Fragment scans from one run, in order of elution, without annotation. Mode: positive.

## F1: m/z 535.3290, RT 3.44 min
strong (>30%): 120.0802 185.1650 187.0799 199.1822 210.1101 248.0900 351.0901 352.0870 379.0692 379.0837

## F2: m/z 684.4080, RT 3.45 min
strong (>30%): 86.0963 120.0808 159.0942 215.1438 471.2785 545.1478 649.2197 667.2652 668.2333 684.3982

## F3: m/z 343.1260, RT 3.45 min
strong (>30%): 216.1030 258.0785 302.0678 302.1927
medium (5-30%): 257.0747 270.1453 301.0752 303.0714 327.1928 328.1106

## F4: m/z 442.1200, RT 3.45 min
strong (>30%): 86.0964 330.1815
medium (5-30%): 160.1364 205.0511 216.1040 233.1272 263.0953 327.0886 401.1675 424.1339

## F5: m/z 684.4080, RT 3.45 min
strong (>30%): 86.0968 185.1630 203.0755 262.1120 288.1255 302.1509 457.1597 666.2411 667.2316 684.3986

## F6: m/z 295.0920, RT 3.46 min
strong (>30%): 278.1028
medium (5-30%): 120.0816 279.1061

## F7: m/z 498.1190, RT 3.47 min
strong (>30%): 192.1026
medium (5-30%): 86.0965 138.0549 193.1053 289.1301 293.1726 313.2196 351.1732 410.0882 482.1903

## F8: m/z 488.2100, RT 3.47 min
strong (>30%): 208.1350 315.1568 340.1158 358.1273 374.1251
medium (5-30%): 267.1145 318.0567 333.1586 333.1733 472.2766

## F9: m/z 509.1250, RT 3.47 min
strong (>30%): 355.0804 491.1310
medium (5-30%): 137.0612 356.0852 457.2401 492.1410

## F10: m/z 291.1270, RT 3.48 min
strong (>30%): 196.0959 274.0704 276.0852 278.1008 291.1282
medium (5-30%): 217.0825 245.1160 259.0935 272.1060 277.1905

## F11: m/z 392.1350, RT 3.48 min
strong (>30%): 360.1405
medium (5-30%): 247.0601 250.1046 279.1790 328.1136 350.0580 361.1457 367.0788 375.1005 375.1858

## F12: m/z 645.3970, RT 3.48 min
strong (>30%): 86.0975 109.0698 120.0825 266.1059 327.1911 387.1989 628.2286
medium (5-30%): 572.1326 628.2772 629.2134

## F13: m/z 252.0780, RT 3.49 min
strong (>30%): 234.1131
medium (5-30%): 235.1162

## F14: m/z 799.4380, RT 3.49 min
strong (>30%): 294.1806 302.1514 312.1924 470.2762 480.2619 498.2729
medium (5-30%): 183.1500 211.1440 481.2643 488.2307

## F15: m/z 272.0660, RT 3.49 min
strong (>30%): 158.0823 192.9585 229.0845 230.1182 233.0433 233.9858 234.1132 246.0782 257.0832 258.1288

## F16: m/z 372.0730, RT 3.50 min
strong (>30%): 86.0972 201.0933 247.1790 269.0939 282.0755 283.0817 288.0861 314.1024 332.1162 356.1489

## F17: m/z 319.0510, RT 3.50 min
strong (>30%): 234.1131 251.1391 274.0712
medium (5-30%): 220.0593 235.0259 235.1175 252.1399 260.1851 275.0815 276.1253

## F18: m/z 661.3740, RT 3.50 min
strong (>30%): 159.0932 185.1633 302.1482 343.1659 399.2416 661.3788
medium (5-30%): 70.0663 86.0965 263.1418 449.2201

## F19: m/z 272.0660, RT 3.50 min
strong (>30%): 233.0454 257.0824
medium (5-30%): 158.0822 227.1537 229.0852 231.1055 234.1147 239.0777 241.0821 272.0676

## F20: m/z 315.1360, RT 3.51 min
strong (>30%): 258.0864 273.0846 273.1092 274.0681 274.1132 296.0909 297.0950 298.0705 299.0954 301.1881

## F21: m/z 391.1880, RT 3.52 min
strong (>30%): 360.1430 373.2134
medium (5-30%): 247.0568 275.1729 315.0894 317.1874 361.1425 367.0878 374.2135 375.2252

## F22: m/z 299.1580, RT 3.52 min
strong (>30%): 180.1393 208.1302 254.1754
medium (5-30%): 226.1427 241.0848 255.1781 280.1036 281.1531 282.1693 299.1614

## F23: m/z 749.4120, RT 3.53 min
strong (>30%): 235.0876 248.0875 248.0989 249.0975 544.3184 549.1782 575.1990 594.1309 715.2584 716.2531

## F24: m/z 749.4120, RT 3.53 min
strong (>30%): 86.0969 120.0786 135.0427 140.0709 211.1425 370.1246 544.3181 545.3107 714.2580 717.2501

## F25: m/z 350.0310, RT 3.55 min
strong (>30%): 304.0646
medium (5-30%): 193.9923 305.0674 306.0781
weak (<5%): 126.0012 307.0818

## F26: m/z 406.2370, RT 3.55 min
strong (>30%): 86.0965 120.0794 185.1665 194.1193 369.2052
medium (5-30%): 121.0844 146.1151 316.0280 376.0479 376.1755

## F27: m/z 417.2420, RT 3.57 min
strong (>30%): 234.1245 243.0917 244.1141 275.1808 308.0244 318.0970 335.0268 401.2442 402.1527 403.2026

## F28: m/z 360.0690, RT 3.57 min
strong (>30%): 278.9910 279.0084 301.1910 320.0221 320.1026 332.1135
medium (5-30%): 274.0779 321.0615 328.1172 343.1581

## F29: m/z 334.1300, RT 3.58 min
strong (>30%): 232.1341 317.2217
medium (5-30%): 147.0938 190.1220 206.1547 250.1417 318.2278 319.1993 319.2247 320.1125

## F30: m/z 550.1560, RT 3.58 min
strong (>30%): 367.0810 395.0780
medium (5-30%): 140.0721 309.0744 324.0630 325.0693 339.0871 368.0834 396.0790 506.1480

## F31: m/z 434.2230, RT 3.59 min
strong (>30%): 234.1486 291.1668 367.0805 395.0763
medium (5-30%): 177.0880 324.0640 339.0850 368.0864 396.0812 419.2526

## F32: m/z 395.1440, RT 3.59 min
strong (>30%): 367.0816
medium (5-30%): 295.0612 297.0745 323.0537 324.0629 325.0682 339.0830 351.0867 366.0736 368.0847

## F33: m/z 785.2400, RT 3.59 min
strong (>30%): 154.0883 262.1053 288.1223 423.0719 444.2517 445.2565 615.1127 632.3290 755.3028 785.2311

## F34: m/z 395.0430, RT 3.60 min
strong (>30%): 367.0816
medium (5-30%): 295.0602 297.0736 323.0541 324.0625 325.0692 339.0868 351.0861 366.0740 368.0856

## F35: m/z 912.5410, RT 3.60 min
strong (>30%): 294.1812 302.1497 480.2606 488.2295 498.2698 583.3593 593.3445 611.3557 612.3560
medium (5-30%): 407.2655

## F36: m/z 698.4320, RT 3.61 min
strong (>30%): 159.0928 199.1807 229.1554 442.2807 470.2740
medium (5-30%): 70.0653 216.1126 227.1761 284.1963 443.2853

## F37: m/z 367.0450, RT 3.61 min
strong (>30%): 295.0638 296.0653 297.0758 313.1055 323.0560 324.0639 338.1385 339.0857 341.1009 351.0829

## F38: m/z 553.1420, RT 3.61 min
strong (>30%): 367.0813 368.0850 395.0771
medium (5-30%): 140.0709 248.0911 323.0565 323.0905 324.0624 339.0873 396.0817

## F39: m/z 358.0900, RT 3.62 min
strong (>30%): 287.2111 294.2423 312.2527 340.2477
medium (5-30%): 244.1910 276.2312 278.9960 280.0992 320.0176 340.1181

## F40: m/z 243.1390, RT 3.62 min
strong (>30%): 187.1235
medium (5-30%): 188.1268 228.1624

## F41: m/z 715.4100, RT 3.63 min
strong (>30%): 302.1506 488.2284
medium (5-30%): 70.0663 159.0910 188.0703 199.1787 205.0979 303.1543 471.2012 489.2318

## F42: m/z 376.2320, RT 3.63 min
strong (>30%): 190.1115 260.1885 261.1956 262.2007 304.1761 358.2589 360.2407 361.2459
medium (5-30%): 330.2639 359.2636

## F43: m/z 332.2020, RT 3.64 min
strong (>30%): 280.1267 315.0501 316.0583
medium (5-30%): 268.2223 270.0544 286.2379 289.1772 314.2302 316.0871 332.2015

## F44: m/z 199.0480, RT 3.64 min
strong (>30%): 125.0609 153.0537 168.0798 180.0649 185.1085
medium (5-30%): 157.0690 157.1000 171.0388 171.0907 184.0688

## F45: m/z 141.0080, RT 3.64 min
strong (>30%): 68.0632 109.0295 115.0544 116.0601 127.0597 128.0614
medium (5-30%): 100.9562 102.0120 102.9639 126.0335

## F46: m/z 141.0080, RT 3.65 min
strong (>30%): 98.9628 115.0574 116.0630 128.0637
medium (5-30%): 59.9273 99.0092 102.0124 117.0719 120.0184 126.0302

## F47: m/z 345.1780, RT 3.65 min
strong (>30%): 285.1969 331.0778
medium (5-30%): 186.0913 217.1687 244.1530 257.1996 286.2020 317.2190 327.2104 329.2177

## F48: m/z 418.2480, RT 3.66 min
strong (>30%): 401.0865
medium (5-30%): 289.0717 336.2528 354.2650 372.2757 373.0921 400.2704 401.2714 402.0924 403.2644

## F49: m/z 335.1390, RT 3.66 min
strong (>30%): 233.1022 250.1273 276.1614 280.1234 289.1750 294.1655 316.2311 318.1732
medium (5-30%): 251.1271 298.2231

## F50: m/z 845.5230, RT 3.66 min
strong (>30%): 169.1321 197.1297 310.2131 546.3287 609.3753
medium (5-30%): 300.1709 496.2897 547.3342 670.1857 671.1949

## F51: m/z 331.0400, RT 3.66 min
strong (>30%): 232.0968 249.1239 315.2307
medium (5-30%): 175.1114 216.1016 250.1280 271.2047 279.2093 289.2143 297.2227

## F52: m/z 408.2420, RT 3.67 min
strong (>30%): 251.0801 408.2375
medium (5-30%): 249.1636 252.0883 375.1268 376.1754 378.1962 391.2393 391.2631 392.1125

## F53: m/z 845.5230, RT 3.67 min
strong (>30%): 120.0799 197.1265 310.2137 353.1049 546.3221 546.3417 581.3679 670.1862 810.2181 830.3054

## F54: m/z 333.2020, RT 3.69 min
strong (>30%): 234.1098 249.1260 253.1952 276.9664 289.2163 293.0876 297.2261 307.2008 315.2292 333.2032

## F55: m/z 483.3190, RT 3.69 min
strong (>30%): 70.0653 86.0975 183.1496 211.1430 257.1883 324.2283 370.2706 467.3099
medium (5-30%): 160.1330 184.1530

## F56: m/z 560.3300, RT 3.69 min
strong (>30%): 86.0957 140.0725 216.1014 233.1269 250.1059 346.2133 402.1559
medium (5-30%): 120.0806 197.1315 542.2768

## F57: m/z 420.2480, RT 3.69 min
strong (>30%): 337.2592 355.2657 373.2778 401.2720
medium (5-30%): 120.0815 295.2452 309.1784 340.1162 358.1304 402.2760

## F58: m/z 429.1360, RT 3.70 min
strong (>30%): 236.0938 251.1838 271.2074 282.1011 293.2090 330.0956 383.1589 389.1620 413.2133 414.2240

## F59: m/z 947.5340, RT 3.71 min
strong (>30%): 294.1815 302.1505 441.2500 617.3455 618.3478 627.3273 628.3303 645.3394 646.3419
medium (5-30%): 488.2327

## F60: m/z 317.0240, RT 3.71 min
strong (>30%): 243.1801 252.2327 260.1466 301.1862
medium (5-30%): 228.1574 242.1754 259.1442 270.2417 298.2349 302.1895

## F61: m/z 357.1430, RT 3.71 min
strong (>30%): 255.1100 274.1049
medium (5-30%): 230.1146 233.1282 256.1125 275.1097 294.2414 312.2519

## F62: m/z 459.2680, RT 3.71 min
strong (>30%): 286.1070 373.1398 441.2950 442.1492
medium (5-30%): 216.1029 287.1068 416.1712 442.3077 443.1514 459.2612

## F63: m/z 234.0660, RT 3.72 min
strong (>30%): 189.1051 190.0859 193.1037 202.0605 206.1136 218.0496 220.0661 234.0658
medium (5-30%): 134.0477 135.0589

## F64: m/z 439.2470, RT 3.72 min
strong (>30%): 286.1095 327.1229 421.2700 423.2914 439.2536
medium (5-30%): 201.0908 251.1383 383.1385 401.1392 421.2865

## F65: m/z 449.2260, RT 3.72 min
strong (>30%): 411.2139
medium (5-30%): 152.0571 330.1340 331.2272 407.1279 412.2144 433.1961 433.2365 434.2539 435.2485

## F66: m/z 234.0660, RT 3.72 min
strong (>30%): 174.0679 175.0742 189.1006 193.1010 195.0883 202.0653 206.1133 215.0327 218.1093 220.0637

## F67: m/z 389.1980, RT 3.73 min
strong (>30%): 329.2115
medium (5-30%): 211.1475 229.1605 247.1692 273.1490 293.1887 311.1989 330.2137 371.2164 373.2137

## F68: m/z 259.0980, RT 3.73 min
strong (>30%): 200.1304 244.1204
medium (5-30%): 199.1244 201.1339 213.1380 214.1446 215.1537 226.1110 233.0816 259.0970

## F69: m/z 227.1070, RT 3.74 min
strong (>30%): 227.1100
medium (5-30%): 105.0712 133.0633 163.0018 183.1158 188.0686 198.1090 199.1216 200.0723 211.0370

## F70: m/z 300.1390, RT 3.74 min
strong (>30%): 262.1997 281.1656
medium (5-30%): 199.1244 227.1181 241.1695 245.1268 253.1759 261.1982 271.1446 300.1420

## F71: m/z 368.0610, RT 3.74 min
strong (>30%): 296.0657 297.0723 324.0621 325.0659 339.0863
medium (5-30%): 295.0617 298.0784 321.0725 323.0518 351.1848

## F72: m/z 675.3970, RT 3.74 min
strong (>30%): 86.0986 233.1617 263.1360 272.1672 341.2093 397.2872 630.2644 675.3987
medium (5-30%): 213.1588 377.2217

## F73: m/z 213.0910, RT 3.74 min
strong (>30%): 119.0501 157.0989 171.0455 173.1162 174.0948 198.0989 213.0946
medium (5-30%): 144.0909 174.0486 185.0967

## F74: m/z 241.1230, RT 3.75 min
strong (>30%): 229.1058 241.1229
medium (5-30%): 175.0677 188.1210 199.1088 199.1230 213.0939 215.1036 224.1545 227.0724

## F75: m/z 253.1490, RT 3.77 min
strong (>30%): 157.1040 197.1334 209.0710 234.1126 235.1155 237.0630 238.1816 240.0874
medium (5-30%): 171.1207 211.1494

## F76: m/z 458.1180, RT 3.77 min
strong (>30%): 300.0511
medium (5-30%): 86.0970 248.0912 301.0542 328.0464 349.1452 351.1471 440.1344 441.1328 442.1528

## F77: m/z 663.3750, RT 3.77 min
strong (>30%): 86.0976 199.1795 210.1113 227.1748 253.1968 340.2542 663.3677
medium (5-30%): 291.1760 349.1411 647.2558

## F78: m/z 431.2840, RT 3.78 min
strong (>30%): 222.1126 253.1991 271.2034 349.1533 387.1686 389.1703 390.1883 391.1858 413.3037 414.3096

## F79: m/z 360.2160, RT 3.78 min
strong (>30%): 201.1261 296.2566 319.0883 321.0836 343.2071 344.1462 344.1838 345.1866 345.2199 360.2126

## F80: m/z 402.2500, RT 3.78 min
strong (>30%): 338.2722 356.2801 357.2803 360.0190 372.1054 384.2766 385.1688 387.2327 387.2711
medium (5-30%): 342.2629

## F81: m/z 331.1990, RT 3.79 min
strong (>30%): 271.2185
medium (5-30%): 160.1008 230.1783 231.1858 260.1533 272.2208 313.2290

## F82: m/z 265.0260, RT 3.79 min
strong (>30%): 164.1072 180.1008 181.0501 211.0485 223.0821 248.0915 251.0194 251.0819
medium (5-30%): 247.1505 249.1678

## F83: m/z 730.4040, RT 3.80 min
strong (>30%): 330.1812
medium (5-30%): 159.0910 216.1008 233.1288 331.1862 516.2499 516.2686 713.2380
weak (<5%): 234.1336 341.2064

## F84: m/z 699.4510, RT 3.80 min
strong (>30%): 86.0965 183.1514 211.1458 262.1066 291.1700 341.2021 371.2781 389.1148 680.3023
medium (5-30%): 684.1798

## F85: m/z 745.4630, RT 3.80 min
strong (>30%): 86.0949 183.1494 251.1376 341.2050 370.1212 389.1273 408.1417 462.1614 563.1686 707.3375

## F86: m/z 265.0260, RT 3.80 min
strong (>30%): 150.0914 164.1057 166.0867 195.1158 248.0936 249.1580 251.0193
medium (5-30%): 157.0961 225.1206 251.0791

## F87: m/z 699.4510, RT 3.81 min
strong (>30%): 70.0682 154.0877 159.0921 184.1561 251.1393 291.1710 341.2043 371.2725 389.1157 568.1688

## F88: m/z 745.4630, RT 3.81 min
strong (>30%): 86.0963 183.1466 211.1495 251.1371 274.1077 389.1172 417.1219 516.2031 707.3169 745.4568

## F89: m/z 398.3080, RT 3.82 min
strong (>30%): 357.1786
medium (5-30%): 235.0828 236.0924 255.1088 255.1206 274.1047 275.1106 326.1869 358.1815 359.1765

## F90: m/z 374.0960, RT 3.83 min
strong (>30%): 346.1280
medium (5-30%): 207.0309 245.0450 262.1044 263.0541 290.0657 291.0523 343.2405 347.1308 356.1126

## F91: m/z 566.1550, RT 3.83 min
strong (>30%): 367.0808 395.0761
medium (5-30%): 154.0860 172.0961 323.0540 324.0629 325.0689 339.0855 368.0830 396.0800

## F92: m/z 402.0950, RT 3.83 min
strong (>30%): 192.0308 217.1324 235.0847 236.0916 303.2057 372.1080 384.1765 385.0956 385.1774 387.2633

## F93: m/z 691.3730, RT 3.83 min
strong (>30%): 86.0990 357.1771 409.2735 443.2636 573.2343 580.1238 673.3647 674.2396 676.2265 691.3670

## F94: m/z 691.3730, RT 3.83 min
strong (>30%): 194.1206 248.0957 399.1227 465.1407 505.1446 573.2221 573.2527 673.2048 675.2524 676.2287

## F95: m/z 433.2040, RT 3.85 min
strong (>30%): 194.1185 397.2144 415.2232
medium (5-30%): 120.0823 295.1842 323.1739 387.2269 388.2315 395.2383 416.2319

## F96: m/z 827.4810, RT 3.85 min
strong (>30%): 312.1922 330.1809
medium (5-30%): 211.1457 233.1304 294.1801 331.1841 470.2786 480.2581 498.2791 516.2571

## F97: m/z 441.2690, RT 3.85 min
strong (>30%): 250.1071 330.0967 397.1746
medium (5-30%): 120.0835 167.0335 182.0447 284.0915 331.0983 398.1747 423.2755

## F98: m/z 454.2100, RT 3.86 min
strong (>30%): 261.1636 299.1641 301.1797 309.1606 343.1631 355.1674 415.2071 435.2574 437.2687 439.2858

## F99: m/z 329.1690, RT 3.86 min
strong (>30%): 271.2175
medium (5-30%): 160.0995 230.1779 231.1853 250.0163 260.1516 272.2211

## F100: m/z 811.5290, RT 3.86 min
strong (>30%): 140.0722 183.1474 211.1393 358.1280 453.1540 584.3721 598.2187 680.3777 741.1808 793.3926

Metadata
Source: Lecanicillium psalliotae
Instrument: Xevo TQ MS
Sample: medium: oats; strain: H35
Project: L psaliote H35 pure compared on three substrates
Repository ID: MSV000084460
